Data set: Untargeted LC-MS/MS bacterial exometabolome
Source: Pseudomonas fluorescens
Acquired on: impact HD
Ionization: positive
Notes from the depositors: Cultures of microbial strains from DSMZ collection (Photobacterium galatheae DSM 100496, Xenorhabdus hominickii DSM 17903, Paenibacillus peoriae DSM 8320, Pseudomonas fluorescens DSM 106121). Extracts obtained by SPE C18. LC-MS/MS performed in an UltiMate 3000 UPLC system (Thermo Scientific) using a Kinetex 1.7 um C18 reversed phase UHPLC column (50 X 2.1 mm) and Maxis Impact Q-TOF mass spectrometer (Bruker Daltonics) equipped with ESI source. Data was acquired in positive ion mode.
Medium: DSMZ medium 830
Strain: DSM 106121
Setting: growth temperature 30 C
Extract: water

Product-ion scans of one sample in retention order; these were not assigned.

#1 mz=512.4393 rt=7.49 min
strong (>30%): 512.440
medium (5-30%): 510.424
weak (<5%): 104.948 123.001 175.001 184.859 184.949 185.857 186.967 197.054 209.162 209.920 211.068 231.147 256.245 257.244 267.101 283.244 285.794 464.439 509.303

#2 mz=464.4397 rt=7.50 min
strong (>30%): 256.242
medium (5-30%): 81.020 123.002 175.003 184.860 197.163 209.164 226.193 227.197 257.247 405.222
weak (<5%): 97.019 109.058 115.070 121.059 198.168 210.195 235.108 237.085 239.210 461.308 464.438

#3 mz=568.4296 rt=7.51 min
strong (>30%): 486.423 487.427
medium (5-30%): 310.294 488.435 512.442
weak (<5%): 102.083 175.004 184.857 197.051 241.130 282.262 299.283 311.304 327.322 343.228 346.775 489.441 565.260 565.376 565.615 565.916 566.623

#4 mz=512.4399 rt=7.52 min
strong (>30%): 512.440
weak (<5%): 95.039 104.949 175.003 184.862 186.966 226.192 256.244 266.872 510.424

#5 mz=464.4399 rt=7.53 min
strong (>30%): 256.242
medium (5-30%): 109.058 184.860 197.162 209.162 223.069 226.192 227.197 257.248
weak (<5%): 81.022 95.041 104.947 121.061 179.151 181.054 191.151 208.178 210.168 210.193 221.087 237.089 462.324

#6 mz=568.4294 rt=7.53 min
strong (>30%): 486.423 487.428
medium (5-30%): 184.859 282.259 310.298 488.435 512.438
weak (<5%): 80.897 104.949 132.949 181.051 186.967 193.054 251.101 268.975 323.145 327.318 486.344 489.442 513.438 565.604 565.906

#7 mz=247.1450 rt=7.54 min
strong (>30%): 124.047
medium (5-30%): 80.898 104.949 148.053 166.975 184.857
weak (<5%): 82.899 165.079 189.087

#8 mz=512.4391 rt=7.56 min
strong (>30%): 512.440
weak (<5%): 104.948 184.858 186.967 256.245 268.978 510.424

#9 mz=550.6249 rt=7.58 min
strong (>30%): 550.626
weak (<5%): 104.946 132.949 153.019 184.858 186.965 193.052 207.071 237.087 263.135 266.874 298.325 318.908 465.309 486.429 487.428 489.259 547.424 548.360 548.606

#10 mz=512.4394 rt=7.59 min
strong (>30%): 512.439
weak (<5%): 104.950 177.059 183.032 184.862 186.969 256.244 263.104 361.187 510.423

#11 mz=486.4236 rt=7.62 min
strong (>30%): 486.423
weak (<5%): 104.945 132.948 175.003 184.860 185.866 186.964 193.057 195.076 209.051 223.070 226.193 293.153 323.143 337.106 346.771 483.252 484.260

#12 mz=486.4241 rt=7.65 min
strong (>30%): 486.424
weak (<5%): 80.898 104.950 123.002 162.018 163.040 175.005 176.037 181.051 184.860 186.967 195.074 211.061 228.208 242.823 307.141 323.140 483.292 484.266 484.464

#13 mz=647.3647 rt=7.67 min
strong (>30%): 647.366
medium (5-30%): 486.425 587.548
weak (<5%): 123.008 137.019 175.003 176.037 184.861 215.044 277.086 323.136 337.088 487.434 488.440 562.985 585.509 588.537 608.417 644.616 645.348 645.492 645.551

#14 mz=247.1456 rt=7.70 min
strong (>30%): 124.048
medium (5-30%): 80.899 82.896 104.948 148.052 149.054 165.082 166.975 184.857

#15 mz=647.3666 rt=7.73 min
strong (>30%): 647.366
weak (<5%): 104.947 176.036 184.860 186.970 198.096 239.066 486.415 519.259 587.549 588.550 608.427 644.617 645.488 645.554

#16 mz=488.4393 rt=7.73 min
strong (>30%): 488.441
medium (5-30%): 104.948 184.860 486.427
weak (<5%): 134.966 162.965 175.004 181.054 186.965 205.017 226.194 279.135 293.115 302.845 325.152 486.280

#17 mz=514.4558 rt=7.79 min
strong (>30%): 514.455
medium (5-30%): 104.949 512.439
weak (<5%): 123.004 132.947 134.966 162.019 165.027 184.859 186.967 191.037 239.103 255.104 257.239 283.245 338.170 351.164 351.196 367.178 511.404 512.387 512.501

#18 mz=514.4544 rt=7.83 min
strong (>30%): 514.454
medium (5-30%): 104.949 184.859 186.964 256.241 512.436 512.500
weak (<5%): 82.895 132.948 162.015 163.041 175.003 176.030 181.052 183.032 189.024 237.123 253.117 267.099 283.242 311.122 325.144

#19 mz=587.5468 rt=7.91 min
strong (>30%): 587.547
weak (<5%): 104.948 123.000 128.916 146.970 175.005 184.859 186.967 259.098 311.119 329.140 337.134 474.311 475.319 519.259 520.260 529.452 531.491 585.295 585.391 585.441 585.526

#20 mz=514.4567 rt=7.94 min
strong (>30%): 514.458
medium (5-30%): 104.948 137.020 184.858 186.967 255.099 512.502
weak (<5%): 123.000 175.003 176.036 176.982 179.075 183.035 190.959 235.112 256.240 267.100 268.978 295.136 349.179 383.196 451.222

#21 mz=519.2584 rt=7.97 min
strong (>30%): 519.259
weak (<5%): 104.950 107.922 123.002 132.948 175.003 176.005 184.860 186.968 193.057 209.058 217.025 261.087 271.127 357.133 359.129 444.375 445.375 516.471 517.252 517.372 517.472

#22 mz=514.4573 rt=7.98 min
strong (>30%): 514.457
medium (5-30%): 104.949 123.002 186.968 283.248
weak (<5%): 107.922 176.037 181.055 183.033 184.860 191.047 209.057 237.089 255.098 256.243 267.102 271.092 349.186 383.192 444.380 511.283 511.416

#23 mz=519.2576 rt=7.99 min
strong (>30%): 519.257
weak (<5%): 104.948 115.036 123.003 132.993 175.005 176.032 184.861 186.966 196.964 211.069 251.100 295.136 371.154 377.226 437.434 438.241 459.308 461.250 516.471 517.368 517.464

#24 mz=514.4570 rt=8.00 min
strong (>30%): 514.457
medium (5-30%): 104.950 123.002 186.965 193.056 256.242 511.253 512.500
weak (<5%): 64.925 102.967 123.074 181.055 197.049 209.056 233.095 237.089 249.094 267.094 268.978 283.249 427.265 512.445

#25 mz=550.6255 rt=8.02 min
strong (>30%): 550.627
weak (<5%): 104.948 123.003 123.078 175.003 183.035 184.860 186.968 195.071 221.092 223.070 235.112 263.103 295.135 298.329 305.190 323.133 329.150 547.329 547.420 548.437 548.615

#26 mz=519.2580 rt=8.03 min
strong (>30%): 519.257
medium (5-30%): 516.467
weak (<5%): 104.948 123.002 137.017 146.969 175.003 176.038 184.858 186.966 189.021 196.967 197.048 209.052 237.086 273.085 273.121 279.097 293.117 437.182 517.374 517.470

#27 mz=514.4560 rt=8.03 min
strong (>30%): 514.457
medium (5-30%): 107.924 122.999 132.949 137.022 175.003 184.861 186.971 237.088 256.241 264.948 283.248 512.436 512.500
weak (<5%): 80.901 104.950 180.040 193.056 209.053 237.124 269.117 371.152

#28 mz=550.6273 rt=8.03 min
strong (>30%): 550.626
weak (<5%): 104.947 123.001 162.021 176.033 179.035 184.858 186.966 223.066 232.965 265.119 267.101 279.143 298.330 307.137 309.116 315.175 381.176 469.303 489.298 547.384 548.603

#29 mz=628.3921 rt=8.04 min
strong (>30%): 104.948 546.387 547.392
medium (5-30%): 123.003 184.862 311.134 323.133 625.511 628.394
weak (<5%): 186.967 293.124 309.151 310.300 321.157 323.180 451.225 530.373 548.395 569.379 625.314 626.524

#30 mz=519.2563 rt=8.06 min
strong (>30%): 519.257
weak (<5%): 104.949 123.076 174.049 175.001 184.858 186.971 193.051 223.068 249.098 281.110 299.111 311.129 347.244 352.229 357.141 359.277 437.181 516.467 517.262 517.350 517.468

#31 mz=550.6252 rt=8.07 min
strong (>30%): 550.625
medium (5-30%): 298.333
weak (<5%): 80.896 104.948 123.003 139.033 162.018 175.005 181.053 184.858 186.966 193.056 204.957 251.102 293.122 296.311 307.135 323.148 329.115 333.190 547.398 548.516

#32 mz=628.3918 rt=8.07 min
strong (>30%): 546.386 547.390
medium (5-30%): 104.948 548.393 628.388
weak (<5%): 107.925 121.019 123.004 162.019 175.002 189.023 197.052 228.961 266.128 279.131 307.137 325.141 405.206 437.230 564.394 570.394 625.286

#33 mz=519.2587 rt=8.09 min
strong (>30%): 519.257
weak (<5%): 102.969 104.949 107.924 123.003 165.020 172.951 175.000 176.037 184.860 186.965 195.070 209.048 281.117 329.146 339.159 437.172 438.186 460.386 463.247 516.464 517.370

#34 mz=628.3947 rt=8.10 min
strong (>30%): 546.387 547.389
medium (5-30%): 104.949 548.402 628.392
weak (<5%): 107.925 132.946 134.967 137.022 175.002 176.033 177.039 177.059 186.966 209.053 266.136 269.085 325.152 529.462 546.263 565.388 625.350

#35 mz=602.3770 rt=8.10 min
strong (>30%): 519.256 520.370
medium (5-30%): 80.899 104.949 520.264 521.373 546.392 599.537 600.541 602.379
weak (<5%): 132.951 162.017 175.004 517.458 521.269 522.377 538.395 543.429 545.393 547.388 579.914 599.428

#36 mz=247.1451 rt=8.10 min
strong (>30%): 124.048
medium (5-30%): 65.982 83.013 104.949 107.018 125.051 148.052

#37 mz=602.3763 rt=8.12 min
strong (>30%): 104.948 519.257 520.372
medium (5-30%): 80.899 137.020 181.054 520.259 521.262 521.373 522.370 546.384 547.394 599.535 600.534 602.372
weak (<5%): 122.998 175.006 184.867 186.968 195.071 379.225 538.375

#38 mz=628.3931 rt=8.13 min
strong (>30%): 104.949 546.387 547.390
medium (5-30%): 132.950 548.391 628.394
weak (<5%): 107.924 176.037 179.034 197.051 209.054 266.132 268.976 337.090 357.134 381.183 395.236 564.396 625.333

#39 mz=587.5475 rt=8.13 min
strong (>30%): 587.548
medium (5-30%): 519.249 520.375 585.451
weak (<5%): 82.898 90.927 102.970 123.006 175.002 176.036 186.967 189.018 197.054 209.052 265.120 520.253 521.378 529.391 565.902 584.495 585.327 585.539

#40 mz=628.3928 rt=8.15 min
strong (>30%): 546.386 547.389
medium (5-30%): 104.949 548.390 628.393
weak (<5%): 107.923 123.001 132.951 163.036 175.004 196.967 237.081 255.097 259.111 271.097 313.142 344.213 351.178 353.181 553.264 625.425 625.505

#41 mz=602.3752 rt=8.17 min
strong (>30%): 519.256 520.258 520.371
medium (5-30%): 104.949 181.054 521.271 521.375 546.388 599.538 600.536 602.371
weak (<5%): 52.000 132.950 186.970 189.018 237.089 247.908 337.093 517.246 522.379 547.392 585.532

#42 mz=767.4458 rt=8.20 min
strong (>30%): 685.439 686.441
medium (5-30%): 102.084 687.449
weak (<5%): 104.064 104.950 163.977 267.101 519.251 603.561 688.445 704.463 765.468 765.539

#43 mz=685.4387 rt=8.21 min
strong (>30%): 685.439
weak (<5%): 519.261

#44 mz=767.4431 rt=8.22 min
strong (>30%): 685.440 686.441
medium (5-30%): 102.083 687.446
weak (<5%): 103.087 104.950 163.975 519.259 520.372 602.382 688.445 765.542

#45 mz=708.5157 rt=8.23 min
strong (>30%): 495.262 551.326 607.389 608.396 663.455 664.458
medium (5-30%): 439.198 496.267 546.386 552.330 553.333 609.394 665.462 705.416
weak (<5%): 137.021 181.052 186.966 209.057 440.199 524.405 628.398 705.508

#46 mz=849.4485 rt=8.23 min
strong (>30%): 685.439 686.443
medium (5-30%): 104.949 186.966 687.445
weak (<5%): 688.449 703.461 847.574

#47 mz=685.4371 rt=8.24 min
strong (>30%): 685.437

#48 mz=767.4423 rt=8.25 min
strong (>30%): 685.437 686.441
medium (5-30%): 102.084 687.444
weak (<5%): 688.450

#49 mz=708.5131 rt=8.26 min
strong (>30%): 495.260 551.326 552.330 607.389 608.394 663.454 664.456
medium (5-30%): 439.195 496.267 497.266 553.328 609.393 665.466
weak (<5%): 104.948 123.000 163.974 440.200 546.391 549.484 628.392 705.378 705.448

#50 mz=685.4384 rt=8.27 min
strong (>30%): 685.438

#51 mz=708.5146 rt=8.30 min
strong (>30%): 495.258 551.326 552.332 607.391 608.394 663.456 664.457
medium (5-30%): 439.197 496.267 609.399 665.469
weak (<5%): 104.950 176.037 177.059 440.197 475.187 497.266 546.397 547.390 553.322 705.453 705.528

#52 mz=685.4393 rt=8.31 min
strong (>30%): 685.439

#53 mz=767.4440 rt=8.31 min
strong (>30%): 685.439 686.443
medium (5-30%): 687.445
weak (<5%): 102.084 104.949 688.448 703.450

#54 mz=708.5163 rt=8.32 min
strong (>30%): 495.262 551.327 552.333 607.393 608.396 663.456 664.460
medium (5-30%): 439.196 496.266 553.330 609.400 665.463
weak (<5%): 123.007 172.007 365.147 437.228 440.199 497.266 708.514

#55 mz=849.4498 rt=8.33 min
strong (>30%): 685.440 686.442
medium (5-30%): 687.447
weak (<5%): 104.949 186.967 688.451 703.452

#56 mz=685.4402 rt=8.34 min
strong (>30%): 685.440

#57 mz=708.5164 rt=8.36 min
strong (>30%): 495.264 551.329 552.329 607.393 608.394 663.458 664.464
medium (5-30%): 439.196 496.265 665.462
weak (<5%): 123.004 147.084 383.131 440.198 497.267 552.273 553.327 554.334 572.469 609.402 666.466 705.464

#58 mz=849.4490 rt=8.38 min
strong (>30%): 685.439 686.442
medium (5-30%): 104.949 687.446
weak (<5%): 186.965 688.447 703.440

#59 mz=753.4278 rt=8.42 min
strong (>30%): 685.437 686.440
medium (5-30%): 88.065 687.445
weak (<5%): 90.043 495.262 551.328 597.482 607.385 608.394 663.464 685.334 688.440 703.450

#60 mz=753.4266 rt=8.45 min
strong (>30%): 685.438 686.440
medium (5-30%): 88.065 687.443
weak (<5%): 90.044 106.924 197.050 495.262 551.320 552.327 575.503 587.542 607.400 608.395 663.451 664.460 688.435 695.446 703.445 704.460 751.539
